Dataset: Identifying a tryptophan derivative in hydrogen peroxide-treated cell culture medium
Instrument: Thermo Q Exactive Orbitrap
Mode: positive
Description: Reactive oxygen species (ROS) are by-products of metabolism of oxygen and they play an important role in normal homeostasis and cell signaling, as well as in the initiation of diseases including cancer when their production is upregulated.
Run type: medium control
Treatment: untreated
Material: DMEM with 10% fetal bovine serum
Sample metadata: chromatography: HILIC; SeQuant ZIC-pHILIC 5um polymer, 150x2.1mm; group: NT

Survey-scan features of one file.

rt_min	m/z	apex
3.89	138.0660	2.4e5
3.89	270.3144	1.7e5
3.89	110.0603	3.9e4
3.89	153.0654	3.0e4
3.91	146.0809	3.4e4
3.91	270.9408	3.1e4
3.94	167.9933	2.9e5
3.94	169.0756	3.3e4
3.96	173.0706	6.6e4
3.96	221.1689	5.0e4
3.96	157.1697	4.4e4
3.96	243.0867	3.4e4
3.96	302.3042	3.0e4
3.96	153.1003	2.9e4
3.98	173.0780	4.6e4
4.00	137.0821	7.4e4
4.00	265.0685	3.6e4
4.02	194.0807	1.1e5
4.02	120.0558	8.0e4
4.05	147.0551	1.8e5
4.07	151.0631	8.4e4
4.07	175.0862	4.2e4
4.09	178.0285	6.8e4
4.09	107.0706	5.9e4
4.11	151.0323	3.3e5
4.11	192.0682	1.4e5
4.11	151.1306	7.7e4
4.11	175.1073	6.8e4
4.11	206.1379	5.0e4
4.11	132.0655	3.6e4
4.14	174.0215	2.1e5
4.14	133.0970	1.1e5
4.16	151.0618	7.7e4
4.18	300.0955	1.4e5
4.21	242.2832	3.0e4
4.23	180.1014	5.1e4
4.25	86.0605	1.8e5
4.25	344.9267	1.8e5
4.25	301.0874	1.2e5
4.25	145.0131	1.0e5
4.25	137.0586	7.2e4
4.25	134.0811	6.7e4
4.25	296.0426	4.9e4
4.25	147.0119	4.7e4
4.25	105.9537	4.3e4
4.25	372.9580	3.0e4
4.28	130.9664	2.3e5
4.28	161.0706	2.1e5
4.30	103.9555	9.3e4
4.30	324.8444	4.4e4
4.33	132.9645	9.4e4
4.33	152.0702	8.2e4
4.33	265.9592	6.4e4
4.33	146.9475	4.7e4
4.33	219.8983	4.6e4
4.33	147.0128	3.9e4
4.33	322.8461	3.7e4
4.35	144.9499	1.0e5
4.35	131.0538	6.7e4
4.35	221.0160	4.5e4
4.35	221.8964	3.2e4
4.37	299.0979	5.3e4
4.37	234.9171	5.2e4
4.37	145.9789	3.5e4
4.39	114.0552	6.7e4
4.39	182.1112	3.1e4
4.41	386.9371	7.7e4
4.41	180.0649	6.5e4
4.41	79.0342	6.3e4
4.41	258.1227	4.3e4
4.41	340.3924	3.9e4
4.41	449.2198	3.4e4
4.41	122.0066	2.9e4
4.43	124.0865	9.9e4
4.43	105.0338	4.6e4
4.43	132.0783	3.2e4
4.46	122.9806	2.3e5
4.46	172.1075	7.0e4
4.46	142.0973	6.1e4
4.46	160.1157	4.4e4
4.48	181.1077	3.2e5
4.48	79.0087	9.9e4
4.48	208.1536	6.2e4
4.48	662.4986	5.4e4
4.50	72.0450	1.4e5
4.50	175.0578	1.3e5
4.50	202.1178	5.1e4
4.50	261.1198	3.2e4
4.50	126.0774	3.1e4
4.50	322.9088	2.8e4
4.52	279.0899	2.0e5
4.52	218.0804	8.7e4
4.52	227.1745	5.3e4
4.52	253.1282	5.2e4
4.52	212.1507	4.8e4
4.52	70.0657	4.1e4
4.52	130.1590	3.7e4
4.52	746.6027	3.6e4
4.52	402.2107	3.3e4
4.52	186.1846	3.1e4
